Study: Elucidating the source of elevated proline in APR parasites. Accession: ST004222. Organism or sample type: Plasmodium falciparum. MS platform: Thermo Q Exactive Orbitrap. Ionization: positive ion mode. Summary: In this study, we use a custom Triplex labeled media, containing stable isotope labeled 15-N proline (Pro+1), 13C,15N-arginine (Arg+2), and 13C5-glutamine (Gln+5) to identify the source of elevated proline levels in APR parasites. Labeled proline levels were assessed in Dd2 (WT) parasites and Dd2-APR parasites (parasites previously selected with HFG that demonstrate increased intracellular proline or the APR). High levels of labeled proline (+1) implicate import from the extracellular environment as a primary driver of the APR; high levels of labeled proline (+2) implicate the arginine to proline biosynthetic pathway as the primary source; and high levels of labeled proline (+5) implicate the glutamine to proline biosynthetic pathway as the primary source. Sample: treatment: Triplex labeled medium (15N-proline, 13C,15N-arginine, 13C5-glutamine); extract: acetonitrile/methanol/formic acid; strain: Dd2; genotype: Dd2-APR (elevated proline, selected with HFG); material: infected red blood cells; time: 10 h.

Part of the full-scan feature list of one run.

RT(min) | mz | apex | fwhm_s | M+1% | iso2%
7.83 | 323.011 | 6.9e5 | 2 | - | -
7.83 | 104.107 | 6.8e5 | 6 | - | -
7.83 | 315.018 | 6.1e5 | 3 | 11 | -
7.83 | 403.030 | 2.9e5 | 2 | - | -
7.83 | 102.091 | 1.8e5 | 3 | - | -
7.83 | 553.117 | 1.8e5 | 1 | - | -
7.84 | 120.102 | 6.1e5 | 3 | - | -
7.84 | 496.377 | 5.7e5 | 3 | - | -
7.84 | 330.074 | 3.7e5 | 3 | - | -
7.84 | 325.008 | 2.9e5 | 3 | - | -
7.84 | 559.125 | 2.5e5 | 2 | - | -
7.84 | 455.161 | 1.9e5 | 2 | - | -
7.84 | 327.130 | 9.8e5 | 3 | 15 | -
7.84 | 537.144 | 9.1e5 | 3 | 15 | 15
7.84 | 99.091 | 5.3e5 | 1 | - | -
7.84 | 139.988 | 4.5e5 | 15 | - | -
7.84 | 77.038 | 3.4e5 | 11 | - | -
7.85 | 195.080 | 6.5e5 | 4 | - | -
7.85 | 88.076 | 3.0e5 | 18 | - | -
7.85 | 543.152 | 3.0e5 | 2 | - | -
7.85 | 565.230 | 2.6e5 | 3 | - | -
7.85 | 521.169 | 1.4e6 | 3 | 15 | -
7.85 | 239.117 | 1.2e6 | 2 | - | -
7.85 | 759.268 | 8.5e5 | 3 | 34 | -
7.85 | 775.242 | 2.4e5 | 2 | - | -
7.85 | 483.365 | 5.9e5 | 3 | - | -
7.85 | 313.108 | 5.0e5 | 4 | - | -
7.85 | 284.074 | 3.6e5 | 3 | - | -
7.85 | 285.066 | 2.2e5 | 2 | - | -
7.85 | 179.049 | 2.2e5 | 2 | - | -
7.86 | 262.086 | 4.6e5 | 10 | - | -
7.86 | 264.088 | 3.5e5 | 3 | - | -
7.86 | 133.069 | 3.4e5 | 2 | - | -
7.86 | 281.056 | 3.1e5 | 3 | - | -
7.86 | 160.023 | 2.2e5 | 29 | - | -
7.86 | 241.199 | 1.8e5 | 1 | - | -
7.86 | 348.071 | 9.3e5 | 5 | - | -
7.86 | 502.186 | 8.0e5 | 10 | - | -
7.87 | 249.141 | 3.9e5 | 1 | - | -
7.87 | 551.208 | 2.7e5 | 2 | - | -
7.87 | 637.339 | 4.1e5 | 3 | - | -
7.88 | 302.115 | 1.0e6 | 11 | - | -
7.88 | 546.191 | 1.0e6 | 3 | - | -
7.89 | 636.336 | 1.3e6 | 4 | - | -
7.89 | 371.160 | 1.1e6 | 5 | - | -
7.89 | 740.286 | 7.2e5 | 4 | - | -
7.89 | 81.919 | 5.6e5 | 3 | - | -
7.89 | 472.187 | 3.6e5 | 3 | - | -
7.89 | 241.063 | 3.4e5 | 4 | - | -
7.89 | 152.037 | 1.1e6 | 4 | - | -
7.89 | 88.075 | 9.1e5 | 3 | - | -
7.89 | 481.196 | 5.5e5 | 2 | - | -
7.89 | 276.941 | 4.1e5 | 7 | - | -
7.89 | 70.065 | 2.2e5 | 5 | - | -
7.89 | 119.299 | 1.5e6 | 4 | - | -
7.89 | 476.934 | 1.4e6 | 3 | - | -
7.89 | 116.034 | 5.5e5 | 4 | - | -
7.90 | 110.020 | 1.1e6 | 2 | - | -
7.90 | 477.485 | 1.1e6 | 3 | - | -
7.90 | 87.055 | 7.4e5 | 3 | - | -
7.90 | 295.026 | 5.4e5 | 2 | - | -
7.90 | 154.991 | 7.4e5 | 2 | - | -
7.90 | 481.207 | 5.2e5 | 4 | - | -
7.90 | 241.200 | 3.9e5 | 4 | - | -
7.90 | 374.156 | 2.2e5 | 6 | - | -
7.91 | 131.118 | 1.4e6 | 7 | - | -
7.91 | 535.121 | 1.0e6 | 2 | - | -
7.91 | 88.076 | 7.5e5 | 2 | - | -
7.91 | 113.964 | 6.4e5 | 1 | - | -
7.91 | 157.134 | 5.8e5 | 4 | - | -
7.91 | 113.107 | 5.3e5 | 3 | - | -
7.91 | 261.043 | 4.8e5 | 4 | - | -
7.91 | 221.096 | 4.5e5 | 3 | - | -
7.91 | 264.088 | 4.4e5 | 2 | - | -
7.91 | 158.030 | 1.9e5 | 5 | - | -
7.91 | 98.512 | 8.8e5 | 3 | - | -
7.91 | 159.969 | 8.0e5 | 2 | - | -
7.91 | 184.986 | 4.2e5 | 2 | - | -
7.91 | 612.255 | 4.0e5 | 3 | - | -
7.91 | 279.099 | 2.5e5 | 10 | - | -
7.92 | 134.118 | 9.9e5 | 6 | - | -
7.92 | 261.133 | 4.6e5 | 1 | - | -
7.93 | 106.086 | 1.4e6 | 4 | - | -
7.93 | 261.200 | 4.1e5 | 2 | - | -
7.93 | 240.207 | 5.0e5 | 2 | - | -
7.93 | 411.415 | 2.9e5 | 3 | - | -
7.93 | 88.076 | 5.7e5 | 3 | - | -
7.93 | 113.107 | 5.1e5 | 2 | - | -
7.93 | 240.010 | 4.1e5 | 2 | - | -
7.93 | 279.068 | 3.7e5 | 2 | - | -
7.94 | 110.020 | 1.0e6 | 1 | - | -
7.94 | 239.135 | 7.6e5 | 2 | - | -
7.94 | 81.919 | 4.5e5 | 1 | - | -
7.94 | 88.039 | 3.4e5 | 7 | - | -
7.94 | 170.027 | 3.0e5 | 2 | - | -
7.94 | 131.090 | 9.3e5 | 4 | - | -
7.94 | 134.045 | 7.5e5 | 9 | - | -
7.95 | 84.081 | 6.7e5 | 4 | - | -
7.95 | 261.133 | 4.4e5 | 5 | - | -
7.95 | 277.111 | 2.9e5 | 3 | - | -
7.95 | 261.102 | 3.7e5 | 3 | - | -
7.95 | 277.012 | 3.0e5 | 7 | - | -
7.95 | 277.078 | 2.9e5 | 2 | - | -
7.96 | 343.162 | 8.1e5 | 5 | 27 | -
7.96 | 263.093 | 6.3e5 | 7 | - | -
7.96 | 522.172 | 3.1e5 | 8 | - | -
7.96 | 760.270 | 3.0e5 | 3 | - | -
7.96 | 468.346 | 6.9e5 | 3 | - | -
7.96 | 383.383 | 2.6e5 | 3 | - | -
7.97 | 370.191 | 1.9e5 | 2 | - | -
7.97 | 759.268 | 9.2e5 | 6 | - | -
7.97 | 77.038 | 2.5e5 | 6 | - | -
7.97 | 382.380 | 9.1e5 | 4 | - | -
7.97 | 240.209 | 3.0e5 | 2 | - | -
7.97 | 477.483 | 2.6e5 | 3 | - | -
7.97 | 131.930 | 1.9e5 | 2 | - | -
7.98 | 239.083 | 3.9e5 | 2 | - | -
7.98 | 261.041 | 2.9e5 | 4 | - | -
7.98 | 477.092 | 2.2e5 | 3 | - | -
7.98 | 260.976 | 3.7e5 | 4 | - | -
7.98 | 77.038 | 3.2e5 | 2 | - | -
7.98 | 285.066 | 2.3e5 | 2 | - | -
7.98 | 160.023 | 2.1e5 | 2 | - | -
7.99 | 88.076 | 3.3e5 | 3 | - | -
7.99 | 223.989 | 2.2e5 | 1 | - | -
7.99 | 232.155 | 1.3e6 | 4 | 14 | -
7.99 | 98.512 | 7.7e5 | 3 | - | -
7.99 | 121.966 | 4.5e5 | 2 | - | -
7.99 | 172.957 | 3.9e5 | 4 | - | -
7.99 | 240.915 | 3.7e5 | 4 | - | -
7.99 | 281.056 | 2.4e5 | 4 | - | -
7.99 | 499.149 | 2.2e5 | 2 | 60 | -
7.99 | 277.076 | 2.2e5 | 5 | - | -
8.00 | 239.005 | 6.2e5 | 2 | - | -
8.00 | 230.114 | 4.9e5 | 3 | - | -
8.00 | 261.201 | 3.6e5 | 3 | - | -
8.00 | 277.050 | 2.7e5 | 3 | - | -
8.00 | 277.184 | 2.6e5 | 3 | - | -
8.00 | 253.080 | 2.2e5 | 4 | - | -
8.00 | 200.128 | 1.9e5 | 2 | - | -
8.00 | 538.147 | 1.9e5 | 2 | - | -
8.01 | 315.018 | 2.1e5 | 2 | - | -
8.01 | 559.125 | 2.0e5 | 5 | - | -
8.01 | 123.965 | 1.9e5 | 3 | - | -
8.01 | 301.042 | 1.8e5 | 3 | - | -
8.01 | 521.169 | 1.4e6 | 8 | - | -
8.01 | 385.176 | 9.5e5 | 3 | 19 | -
8.01 | 99.091 | 4.3e5 | 2 | - | -
8.01 | 84.044 | 3.2e5 | 4 | - | -
8.01 | 454.330 | 2.9e5 | 3 | - | -
8.01 | 261.136 | 2.3e5 | 3 | - | -
8.01 | 77.038 | 2.7e5 | 1 | - | -
8.02 | 391.196 | 2.7e5 | 3 | - | -
8.02 | 242.114 | 1.9e5 | 2 | - | -
8.02 | 239.064 | 1.0e6 | 1 | - | -
8.02 | 105.084 | 3.8e5 | 3 | - | -
8.02 | 638.351 | 3.4e5 | 3 | - | -
8.02 | 101.071 | 2.8e5 | 5 | - | -
8.02 | 151.090 | 2.2e5 | 5 | - | -
8.03 | 70.065 | 2.6e5 | 2 | - | -
8.04 | 119.074 | 1.3e6 | 1 | - | -
8.04 | 118.065 | 1.2e6 | 13 | - | -
8.04 | 174.075 | 9.6e5 | 6 | - | -
8.04 | 239.206 | 6.4e5 | 2 | 7 | -
8.04 | 88.058 | 5.1e5 | 4 | - | -
8.04 | 134.063 | 3.1e5 | 4 | - | -
8.04 | 159.031 | 2.4e5 | 4 | - | -
8.04 | 237.319 | 2.2e5 | 2 | - | -
8.04 | 191.041 | 1.8e5 | 2 | - | -
8.04 | 228.098 | 4.5e5 | 3 | 11 | -
8.04 | 543.151 | 3.5e5 | 7 | - | -
8.04 | 157.049 | 2.2e5 | 5 | - | -
8.04 | 505.195 | 1.9e5 | 2 | - | -
8.04 | 261.200 | 1.9e5 | 2 | - | -
8.05 | 287.889 | 7.5e5 | 1 | - | -
8.05 | 103.956 | 4.3e5 | 1 | - | -
8.05 | 318.792 | 3.0e5 | 2 | - | -
8.05 | 267.095 | 3.0e5 | 3 | - | -
8.05 | 123.965 | 1.9e5 | 2 | - | -
8.05 | 181.988 | 1.8e5 | 2 | - | -
8.05 | 239.007 | 5.8e5 | 1 | - | -
8.05 | 403.029 | 4.4e5 | 6 | - | -
8.05 | 169.059 | 3.7e5 | 6 | - | -
8.05 | 196.057 | 3.5e5 | 6 | - | -
8.05 | 77.038 | 3.3e5 | 2 | - | -
8.05 | 156.065 | 2.7e5 | 6 | - | -
8.05 | 277.011 | 1.8e5 | 3 | - | -
8.05 | 316.151 | 2.0e5 | 2 | - | -
8.06 | 160.108 | 1.8e5 | 4 | - | -
8.07 | 239.071 | 2.0e5 | 2 | - | -
8.07 | 70.065 | 5.7e5 | 3 | - | -
8.07 | 190.049 | 4.3e5 | 6 | - | -
8.07 | 76.076 | 2.8e5 | 7 | - | -
8.07 | 185.033 | 2.1e5 | 5 | - | -
8.07 | 298.155 | 1.9e5 | 4 | - | -
8.08 | 77.038 | 2.8e5 | 2 | - | -
8.08 | 138.996 | 9.7e5 | 1 | - | -
8.08 | 162.035 | 8.2e5 | 3 | - | -
8.08 | 287.889 | 7.8e5 | 1 | - | -
8.08 | 113.964 | 6.9e5 | 2 | - | -
